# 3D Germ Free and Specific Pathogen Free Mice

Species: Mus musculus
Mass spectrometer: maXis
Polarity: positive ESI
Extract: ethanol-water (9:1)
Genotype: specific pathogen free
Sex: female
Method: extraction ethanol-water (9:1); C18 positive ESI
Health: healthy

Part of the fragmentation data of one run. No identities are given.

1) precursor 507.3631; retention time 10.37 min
INTENSE (> 20 %) | 505.3421, 507.3632
MODERATE (5–20 %) | 89.0659, 181.0482, 181.0856, 201.1251, 206.8943, 209.0730, 221.2274, 242.0070, 242.8409, 254.2446, 254.9836, 257.1434, 341.2095, 344.1534, 393.2227, 395.2411, 396.2832, 396.7081, 426.3325, 441.2885

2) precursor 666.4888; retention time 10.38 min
INTENSE (> 20 %) | 251.0907, 262.1437, 308.1475
MODERATE (5–20 %) | 216.1388, 234.1465, 244.1360, 250.1376, 251.1463, 280.1570, 288.1197, 290.1369, 306.1319, 309.1563, 310.1556, 331.1613, 368.2043, 382.2165, 495.2661, 606.4354, 663.4698, 664.4683, 666.4963

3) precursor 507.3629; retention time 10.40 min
INTENSE (> 20 %) | 393.2280, 395.2420, 507.3639
MODERATE (5–20 %) | 97.1036, 103.0589, 128.9587, 139.0940, 170.0952, 198.1285, 211.0611, 242.8414, 254.2542, 281.1161, 282.2070, 317.2429, 339.1712, 345.1537, 459.4125, 470.3640, 504.3946, 505.2655, 505.3409

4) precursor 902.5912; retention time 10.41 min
INTENSE (> 20 %) | 157.1189, 242.2749, 507.3633, 900.5659, 902.5969
MODERATE (5–20 %) | 87.0449, 88.0521, 155.1111, 282.0634, 321.1288, 359.2168, 361.1785, 418.4237, 423.1701, 443.2725, 454.2382, 513.2863, 548.2236, 588.4363, 676.6013, 689.4680, 790.4796

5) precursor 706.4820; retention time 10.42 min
INTENSE (> 20 %) | 290.1368, 321.2749, 591.3055, 607.3906, 646.4730, 647.4807, 706.4843
MODERATE (5–20 %) | 153.1790, 190.9017, 228.0917, 256.0870, 265.2527, 345.1762, 371.1565, 398.8051, 441.3068, 494.3574, 551.3255, 663.4677, 663.5998, 703.5067, 704.4554

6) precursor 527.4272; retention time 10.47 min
INTENSE (> 20 %) | 527.4290
MODERATE (5–20 %) | 109.0794, 124.0894, 153.0930, 190.9041, 214.1106, 214.1688, 227.0971, 233.1733, 251.1802, 255.2543, 261.1314, 265.1815, 357.1484, 414.6923, 419.2791, 444.1782, 471.3366, 496.3698, 512.4008, 525.2892, 525.5011

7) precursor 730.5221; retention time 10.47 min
INTENSE (> 20 %) | 730.5214
MODERATE (5–20 %) | 80.9495, 117.0940, 222.1338, 228.0858, 231.1168, 289.1084, 297.0983, 323.2019, 340.2075, 362.9875, 384.2603, 512.3527, 604.4473, 616.3839, 618.3996, 685.4351, 686.4382, 687.4596, 727.4780, 728.5093, 728.9873

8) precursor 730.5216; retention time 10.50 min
INTENSE (> 20 %) | 618.3961, 728.5004, 730.5211
MODERATE (5–20 %) | 87.0462, 104.9853, 237.0720, 242.2855, 244.1390, 266.2479, 331.2750, 333.1372, 340.1691, 349.1848, 391.2596, 564.4219, 589.3842, 603.5396, 604.4586, 621.3581, 686.4387, 687.4463, 727.4538

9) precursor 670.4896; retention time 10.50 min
INTENSE (> 20 %) | 73.9265, 101.0652, 103.0451, 147.0856, 157.1243, 169.0915, 203.1099, 228.0840, 229.0697, 262.1413, 279.1576, 284.1526, 284.8180, 343.7973, 368.2078, 427.2626, 443.3120, 498.3403, 530.4073, 602.4390, 603.4572, 610.4662

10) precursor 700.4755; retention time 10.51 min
INTENSE (> 20 %) | 239.0629, 239.0905, 249.0752, 267.0870, 285.0903, 311.1559, 320.1507, 453.2916, 640.4536, 697.5122, 698.4411, 698.5201, 700.4791
MODERATE (5–20 %) | 153.9431, 176.1111, 197.8443, 256.1323, 321.1506, 406.2802, 528.3361, 641.4521, 698.9478

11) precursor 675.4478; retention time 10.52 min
INTENSE (> 20 %) | 157.1229, 345.1804, 673.5211, 675.4470
MODERATE (5–20 %) | 80.9497, 115.0789, 147.0714, 185.1403, 206.1471, 211.0969, 219.0757, 242.2854, 284.8125, 305.7238, 375.2050, 398.2150, 398.3300, 399.1835, 419.2455, 463.2832, 612.4789, 673.4570

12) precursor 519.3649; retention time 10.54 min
INTENSE (> 20 %) | 407.2361, 408.2418, 408.2669, 519.3615
MODERATE (5–20 %) | 84.0475, 87.0442, 135.1212, 162.9088, 175.1148, 189.1725, 207.1866, 217.1550, 246.7232, 251.1485, 348.1484, 349.2434, 409.2411, 461.3528, 482.3597, 516.3729, 517.3615, 517.4610

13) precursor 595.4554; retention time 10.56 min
INTENSE (> 20 %) | 595.4547
MODERATE (5–20 %) | 123.1194, 160.1077, 181.0464, 190.1264, 207.0326, 237.7796, 239.1487, 262.1070, 264.1276, 285.8195, 296.0622, 310.3086, 311.1906, 313.2012, 323.1845, 371.1649, 380.2463, 406.1904, 488.3123, 536.7670, 593.4014

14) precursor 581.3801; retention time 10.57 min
INTENSE (> 20 %) | 264.1237, 581.3785
MODERATE (5–20 %) | 87.0462, 146.9097, 169.0527, 176.0688, 190.1229, 205.0438, 219.1932, 234.1125, 244.1017, 262.1060, 320.1185, 344.2583, 371.1601, 380.2385, 397.2363, 415.3485, 469.2568, 520.3589, 521.2817, 537.2046

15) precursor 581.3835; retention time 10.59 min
INTENSE (> 20 %) | 371.1664, 581.3842
MODERATE (5–20 %) | 135.1196, 192.1406, 232.1344, 245.0818, 246.9775, 250.0956, 261.9652, 264.1641, 284.8111, 285.1162, 340.2509, 356.9023, 377.3420, 424.2452, 469.2564, 470.2440, 544.9791, 561.5446, 578.3723, 579.3785

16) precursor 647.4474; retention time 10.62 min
INTENSE (> 20 %) | 538.3397, 647.4459
MODERATE (5–20 %) | 107.9738, 155.1687, 234.1480, 248.9488, 286.8151, 302.1713, 311.2222, 321.1971, 346.2866, 435.2919, 477.2752, 482.2824, 535.3273, 539.3400, 545.4555, 585.4467, 589.4375, 591.4227, 645.4360, 645.4763

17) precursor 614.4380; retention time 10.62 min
INTENSE (> 20 %) | 239.0703, 502.3138, 503.3153, 614.4432
MODERATE (5–20 %) | 92.9690, 107.9697, 117.0899, 135.1053, 138.0883, 157.1186, 179.0351, 184.8879, 200.8669, 221.0837, 222.1786, 255.2262, 268.1521, 286.9128, 309.2021, 461.1075, 611.3845, 611.8716

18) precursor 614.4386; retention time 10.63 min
INTENSE (> 20 %) | 614.4381
MODERATE (5–20 %) | 87.0444, 148.1652, 204.1424, 211.0548, 216.9270, 221.0796, 224.0729, 235.1050, 251.9119, 256.9151, 342.2400, 355.1808, 371.2375, 390.1781, 475.3141, 497.0173, 502.1044, 502.3125, 503.3097, 587.3253, 611.3900

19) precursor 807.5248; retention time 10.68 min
INTENSE (> 20 %) | 805.5241, 807.5250
MODERATE (5–20 %) | 193.1584, 209.1203, 221.1165, 293.1026, 332.1836, 378.2725, 384.1836, 420.3149, 458.1123, 458.4315, 551.3701, 575.4019, 593.4072, 689.4811, 705.5464, 706.5523, 747.4960, 748.5148, 803.5350, 804.5435

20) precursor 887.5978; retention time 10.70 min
INTENSE (> 20 %) | 887.5956
MODERATE (5–20 %) | 184.0763, 197.0483, 231.2293, 305.1924, 326.1184, 344.1482, 373.1979, 394.7794, 420.8734, 463.2663, 466.3477, 469.3331, 553.8870, 577.5255, 653.4813, 689.8702, 712.4532, 721.5151, 825.6121, 827.5660, 884.6146

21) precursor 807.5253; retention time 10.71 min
INTENSE (> 20 %) | 705.5446, 805.5165, 807.5275
MODERATE (5–20 %) | 147.0427, 164.0127, 165.0964, 193.1117, 237.1830, 247.0993, 267.1220, 295.0002, 355.2031, 367.1900, 411.1919, 445.2601, 524.3922, 575.3995, 636.3694, 706.5593, 745.4841, 747.4975, 803.5603

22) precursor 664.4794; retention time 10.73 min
INTENSE (> 20 %) | 508.3651, 664.4755
MODERATE (5–20 %) | 80.9497, 87.0455, 117.0943, 121.0221, 145.1228, 181.1268, 235.1571, 260.1244, 324.1432, 334.8414, 394.2146, 396.2309, 429.2747, 434.3348, 466.3542, 492.3447, 497.3386, 547.3471, 551.3165, 661.4614

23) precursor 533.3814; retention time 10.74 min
INTENSE (> 20 %) | 266.1718, 282.2780, 299.3075, 378.3038, 421.2663, 531.3887, 533.3795
MODERATE (5–20 %) | 61.0411, 80.9479, 141.0757, 199.9946, 247.1270, 256.2786, 271.2471, 272.9718, 281.2917, 405.1990, 408.7842, 418.2388, 443.9782, 531.3140, 531.4388

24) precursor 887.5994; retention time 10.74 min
INTENSE (> 20 %) | 887.5923
MODERATE (5–20 %) | 100.1163, 231.1808, 244.8479, 251.1430, 254.8296, 307.1957, 369.2528, 383.2021, 394.3212, 409.2143, 461.3086, 496.3578, 507.3614, 507.7376, 510.3658, 618.5377, 680.9706, 714.4466, 733.5086, 846.0474, 883.7107

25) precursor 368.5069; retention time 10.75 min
INTENSE (> 20 %) | 80.9692, 100.0427, 102.1133, 107.1109, 109.1236, 111.1480, 114.1250, 125.1288, 130.0419, 137.1298, 149.1650, 159.0027, 167.0280, 179.0586, 185.1753, 189.2309, 193.2364, 213.1409, 279.3252, 324.4044, 325.4008, 326.4013

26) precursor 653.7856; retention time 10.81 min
INTENSE (> 20 %) | 653.7845
MODERATE (5–20 %) | 91.0191, 113.1099, 116.1325, 161.2045, 191.0802, 195.1944, 207.2331, 236.1495, 239.1901, 253.2151, 296.2824, 327.3610, 365.9392, 371.3205, 371.4150, 450.3305, 454.7038, 470.4485, 478.5300, 555.5519, 651.7578

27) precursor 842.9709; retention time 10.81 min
INTENSE (> 20 %) | 117.1436, 157.1907, 175.2119, 184.1512, 186.2059, 191.2149, 198.9457, 200.2097, 206.2268, 212.7664, 215.2448, 216.2477, 233.2796, 244.2782, 273.3062, 302.8440, 559.7607, 563.6170, 780.9177, 838.9178, 840.0389, 840.9282

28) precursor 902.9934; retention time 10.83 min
INTENSE (> 20 %) | 900.9821, 902.9911
MODERATE (5–20 %) | 406.3622, 469.5359, 842.9438, 843.9604, 844.0485, 846.9170
FAINT (≤ 5 %) | 87.0845, 176.1567, 200.2117, 307.2434, 322.3584, 369.3078, 378.3647, 480.4682, 504.5113, 778.0394, 785.8509, 824.9499, 866.9610, 899.9977

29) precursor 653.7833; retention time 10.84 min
INTENSE (> 20 %) | 653.7849
MODERATE (5–20 %) | 104.0577, 153.0744, 196.0725, 196.9979, 211.1952, 257.0441, 267.2039, 294.3508, 295.3272, 321.3811, 329.3366, 340.3737, 371.3204, 371.4091, 499.4581, 536.4363, 556.5380, 568.0891, 626.5836, 650.7509, 652.1774

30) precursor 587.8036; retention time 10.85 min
INTENSE (> 20 %) | 587.8053
MODERATE (5–20 %) | 205.2129, 335.3619, 478.5351, 499.5999, 531.6282, 566.1456, 585.7288
FAINT (≤ 5 %) | 233.1811, 239.2682, 293.2761, 296.3417, 299.1756, 315.2889, 373.7904, 421.4398, 469.5465, 525.2477, 527.5423, 529.6909, 547.5944, 585.3135

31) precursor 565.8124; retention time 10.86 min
INTENSE (> 20 %) | 51.9550, 69.8837, 131.0286, 136.1229, 167.1027, 184.0294, 204.2457, 221.2332, 225.2406, 237.2121, 267.2701, 282.1407, 284.0308, 293.8348, 330.2260, 366.3245, 389.4305, 395.3540, 400.9479, 446.5335, 454.5180, 563.6470

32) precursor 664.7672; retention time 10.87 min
INTENSE (> 20 %) | 552.5923, 662.7820, 664.7654
MODERATE (5–20 %) | 206.8421, 206.9909, 288.2441, 306.2663, 307.2766, 316.3253, 336.3617, 380.3748, 440.4211, 492.5402, 550.6104, 551.5640, 551.6177, 553.5964, 562.6446, 621.9255, 661.7565, 661.7977, 663.2233

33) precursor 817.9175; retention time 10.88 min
INTENSE (> 20 %) | 814.8907, 815.3873, 815.8970, 817.9152
MODERATE (5–20 %) | 117.1438, 134.8937, 184.1542, 283.2348, 362.3179, 363.3276, 379.3302, 629.2906, 635.6609, 720.7113, 734.3920, 755.8402, 756.8595, 756.9612, 759.9016, 771.4274, 792.8740, 816.3780

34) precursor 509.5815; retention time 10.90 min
INTENSE (> 20 %) | 397.4041, 509.5808
MODERATE (5–20 %) | 153.1990, 174.0876, 199.1794, 235.1308, 285.2358, 286.2327, 289.3222, 304.1477, 324.3425, 356.4251, 371.3233, 373.2978, 385.4067, 393.3908, 398.4065, 401.1541, 449.4827, 470.5302, 494.3510, 506.6855

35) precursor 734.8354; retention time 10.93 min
INTENSE (> 20 %) | 734.8355
MODERATE (5–20 %) | 87.0851, 125.1379, 175.2150, 203.2152, 252.2456, 286.3102, 343.3201, 357.3192, 376.3435, 389.4134, 404.4238, 409.4359, 418.4119, 450.4510, 490.5330, 559.7507, 562.6244, 596.1130, 621.6231, 622.6643, 643.7142

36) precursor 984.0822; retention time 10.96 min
INTENSE (> 20 %) | 87.0839, 108.0164, 184.1907, 206.2303, 300.9380, 492.4601, 557.7308, 574.5769, 631.0764, 662.7410, 984.0807
MODERATE (5–20 %) | 260.2880, 308.9548, 316.3550, 365.3130, 375.4362, 397.0466, 429.9381, 544.5355, 588.7899, 589.1759, 623.6215

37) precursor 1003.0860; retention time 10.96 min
INTENSE (> 20 %) | 834.9208, 1003.0877
MODERATE (5–20 %) | 115.1265, 117.1405, 192.2011, 283.9629, 315.3233, 343.9203, 441.3250, 479.0557, 559.7868, 619.7200, 663.7805, 675.3562, 680.7094, 702.8056, 747.8196, 835.9246, 887.0150, 943.0297, 998.0928, 999.0861

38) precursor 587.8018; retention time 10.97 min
INTENSE (> 20 %) | 587.8041
MODERATE (5–20 %) | 80.9863, 83.0153, 191.2152, 288.3144, 340.9248, 389.4168, 478.5719, 585.7235
FAINT (≤ 5 %) | 89.0991, 115.1305, 217.0146, 231.2340, 253.9845, 257.2841, 353.3826, 472.5646, 478.5372, 513.4330, 555.6844, 585.6234, 585.6693

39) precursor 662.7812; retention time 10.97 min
INTENSE (> 20 %) | 662.7845
MODERATE (5–20 %) | 99.1233, 124.1408, 193.2247, 227.1293, 229.2437, 255.2630, 315.3721, 363.3517, 380.3689, 383.1684, 410.9325, 438.4310, 440.4206, 492.5287, 493.5806, 494.0312, 504.5693, 506.5632, 552.6019, 659.7913, 660.7646

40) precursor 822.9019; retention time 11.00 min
INTENSE (> 20 %) | 283.2409, 761.8574, 762.8615, 819.8817, 820.9025, 820.9900, 822.9001
MODERATE (5–20 %) | 115.1246, 185.1584, 219.1975, 237.2150, 247.2041, 258.2876, 345.8153, 373.3174, 587.7998, 655.3721, 708.7277, 740.3153, 760.8611, 761.9973, 818.9172

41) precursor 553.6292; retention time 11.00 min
INTENSE (> 20 %) | 313.3163, 314.3255, 315.3212, 550.8693, 551.8672, 553.6328
MODERATE (5–20 %) | 91.0032, 133.1468, 149.0830, 163.1426, 185.2207, 211.1480, 243.9160, 311.2874, 319.1415, 322.7248, 371.3225, 372.3615, 385.3526, 440.1949, 473.5566, 551.6473

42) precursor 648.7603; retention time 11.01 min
INTENSE (> 20 %) | 80.9848, 177.1662, 190.2061, 191.2160, 193.1998, 286.2674, 304.2887, 332.3662, 337.3763, 378.3894, 379.3989, 406.3969, 520.8367, 538.8157, 587.8020, 588.8068, 645.7975, 648.7599
MODERATE (5–20 %) | 188.1928, 262.2522, 338.3717, 439.8612

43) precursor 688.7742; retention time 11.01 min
INTENSE (> 20 %) | 576.5943, 685.7327, 685.8849, 686.8322, 688.7791
MODERATE (5–20 %) | 125.1447, 129.8772, 190.9824, 213.1839, 269.3118, 270.9850, 299.2545, 330.2836, 342.9189, 371.3187, 464.4277, 468.0284, 487.5891, 523.3398, 553.6306, 576.7345, 633.0024

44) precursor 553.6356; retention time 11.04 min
INTENSE (> 20 %) | 313.3195, 553.6342
MODERATE (5–20 %) | 263.3133, 314.3225, 315.3198
FAINT (≤ 5 %) | 550.8669, 551.8708

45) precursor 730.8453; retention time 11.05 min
INTENSE (> 20 %) | 728.8285, 730.8445
MODERATE (5–20 %) | 237.1803, 337.2491, 553.6324, 554.6379, 618.6744, 686.7488, 727.7932, 729.3063
FAINT (≤ 5 %) | 157.1956, 255.1940, 313.3252, 327.2504, 354.3702, 421.4505, 448.5468, 469.5144, 555.6578, 619.6770, 685.7465, 687.7513

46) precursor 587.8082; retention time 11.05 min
INTENSE (> 20 %) | 587.8063
MODERATE (5–20 %) | 125.0877, 230.2136, 295.9672, 321.2464, 415.6825, 429.3033, 451.4879, 472.5590, 479.5041, 585.7334, 586.1352
FAINT (≤ 5 %) | 184.9785, 185.0704, 215.1290, 256.9427, 305.1114, 359.2225, 442.3322, 453.3559, 478.5424, 539.6752

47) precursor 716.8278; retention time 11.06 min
INTENSE (> 20 %) | 335.3666, 553.6313, 716.8242
MODERATE (5–20 %) | 150.1663, 152.1488, 166.1798, 211.1813, 261.1829, 279.2771, 306.2795, 314.3032, 322.7305, 335.4077, 356.3642, 386.3902, 391.4633, 391.4733, 424.4601, 521.6573, 523.7029, 604.7181, 712.8641

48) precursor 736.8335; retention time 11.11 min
INTENSE (> 20 %) | 239.1999, 733.8115, 734.8367, 736.8339
MODERATE (5–20 %) | 103.1010, 195.1886, 207.1928, 219.1609, 237.1817, 279.2097, 409.4539, 569.6325, 621.6420, 621.6819, 622.6616, 623.6529, 673.7668, 674.7674, 675.7896, 676.7983, 732.8452, 734.3015

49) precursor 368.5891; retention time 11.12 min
INTENSE (> 20 %) | 82.9910, 111.1310, 133.1273, 134.0948, 140.9729, 153.0234, 154.1939, 213.2061, 225.8217, 245.2240, 264.1188, 360.1583, 363.1757, 365.7036

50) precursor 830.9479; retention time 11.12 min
INTENSE (> 20 %) | 830.9453
MODERATE (5–20 %) | 87.0849, 88.0897, 101.1400, 124.1431, 150.1715, 206.2184, 313.2643, 319.8871, 334.3112, 334.3822, 367.3480, 389.3826, 407.4186, 501.5122, 768.8874, 770.8981, 771.9055, 774.8962, 802.9366, 827.9792, 828.9285

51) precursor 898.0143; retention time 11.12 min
INTENSE (> 20 %) | 338.3131, 364.3350, 379.3692, 553.6346, 898.0138
MODERATE (5–20 %) | 200.2097, 228.2723, 365.3425, 378.3624, 415.3468, 420.3785, 439.3981, 443.4627, 454.8651, 501.0982, 516.5500, 516.5910, 561.6129, 615.7784, 728.8007, 733.8311, 895.9177

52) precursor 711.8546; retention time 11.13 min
INTENSE (> 20 %) | 239.1986, 343.3724, 424.4666, 708.8398, 711.8541
MODERATE (5–20 %) | 121.1589, 136.1356, 141.1547, 159.0383, 164.1487, 237.1721, 257.2103, 266.2623, 278.2624, 297.2345, 336.2864, 337.3483, 597.2697, 608.6764, 645.6212, 707.8248, 709.7867

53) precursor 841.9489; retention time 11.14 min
INTENSE (> 20 %) | 99.1245, 145.1470, 157.1891, 190.0152, 200.2115, 203.2166, 229.2462, 229.7474, 230.2440, 287.3084, 287.8151, 303.3500, 316.3512, 319.3626, 334.3419, 351.2522, 643.5408, 785.8631, 837.9534, 838.9945, 840.0018, 841.9606

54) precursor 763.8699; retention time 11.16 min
INTENSE (> 20 %) | 763.8731
MODERATE (5–20 %) | 153.1611, 163.1490, 212.1564, 229.1744, 235.2612, 261.2315, 318.9631, 371.2529, 386.1252, 392.3425, 407.9164, 408.4466, 412.4869, 536.4799, 563.6548, 651.7339, 653.6635, 682.7571, 760.8705, 760.9559, 761.8547

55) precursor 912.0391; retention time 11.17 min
INTENSE (> 20 %) | 360.3391, 378.3605, 416.4105, 855.9849, 909.9937, 912.0384
MODERATE (5–20 %) | 109.0761, 231.2227, 280.2892, 305.1050, 316.3868, 319.2757, 332.3281, 363.2590, 376.3367, 379.3628, 387.3933, 396.3732, 491.5218, 561.2076, 572.6569, 577.0116

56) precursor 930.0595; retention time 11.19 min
INTENSE (> 20 %) | 870.0149, 926.9897, 927.0793, 930.0560
MODERATE (5–20 %) | 99.1327, 123.1478, 139.1542, 200.2129, 229.2440, 238.2567, 371.3992, 431.3960, 483.4890, 529.7280, 570.5973, 632.6238, 698.7274, 763.8721, 843.9343, 844.9317, 871.0015, 874.2640

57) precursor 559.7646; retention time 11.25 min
INTENSE (> 20 %) | 515.5471, 559.7678
MODERATE (5–20 %) | 80.9838, 91.0192, 95.1257, 134.0834, 182.0324, 190.9943, 217.0117, 306.9591, 313.1242, 326.9276, 327.1145, 345.1238, 345.3602, 389.0887, 392.2523, 393.4069, 420.1587, 511.6844, 556.6767, 557.6830

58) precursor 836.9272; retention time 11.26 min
INTENSE (> 20 %) | 295.2498, 752.8930, 774.8975, 832.9460, 833.9086, 834.9164, 836.9256
MODERATE (5–20 %) | 87.0858, 100.0867, 208.0892, 233.2207, 251.2448, 289.2903, 296.2554, 297.2729, 307.3064, 333.3313, 378.3303, 417.0735, 574.6243, 600.6631, 773.0070

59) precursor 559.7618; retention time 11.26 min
INTENSE (> 20 %) | 557.7418, 559.7596
MODERATE (5–20 %) | 91.0188, 104.0943, 107.1346, 163.1282, 215.2221, 219.2573, 223.2201, 226.2185, 251.3164, 255.2528, 262.3052, 267.2389, 371.3207, 441.3410, 457.1054, 513.6813, 515.5576, 544.6419, 557.6656, 557.7002

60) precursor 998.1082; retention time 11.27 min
INTENSE (> 20 %) | 459.4535, 998.1110
MODERATE (5–20 %) | 237.1918, 289.3546, 295.0815, 350.8379, 353.3151, 413.4836, 422.3443, 423.3337, 434.3806, 547.5878, 561.5262, 581.5752, 631.2812, 647.7336, 744.2629, 830.9382, 831.9561, 920.0286, 930.0513, 934.0569

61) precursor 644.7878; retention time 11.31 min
INTENSE (> 20 %) | 213.1697, 535.5532
MODERATE (5–20 %) | 139.1370, 167.1429, 193.1358, 195.1486, 211.1535, 214.1711, 229.1712, 231.1914, 325.3402, 343.3627, 423.3878, 536.5688, 587.6843, 588.6757
FAINT (≤ 5 %) | 123.1355, 309.2682, 472.5472, 475.5150, 476.9053, 535.6965

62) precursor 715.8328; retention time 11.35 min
INTENSE (> 20 %) | 603.6657, 647.7341, 649.7480, 650.7496, 715.8339
MODERATE (5–20 %) | 213.1866, 227.0581, 266.3278, 291.1683, 293.3403, 294.9771, 447.2052, 469.2158, 497.4919, 497.5346, 504.0485, 515.6056, 563.9280, 605.6017, 631.7517, 657.6995, 713.9662

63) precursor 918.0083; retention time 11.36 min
INTENSE (> 20 %) | 477.5344, 915.0062, 916.0175, 918.0058
MODERATE (5–20 %) | 370.3802, 382.3488, 416.1941, 433.4271, 438.4233, 471.4105, 487.4525, 511.0603, 554.5683, 648.7559, 718.7108, 742.8430, 749.8472, 766.8395, 856.9789, 889.4813, 913.0659, 916.1428
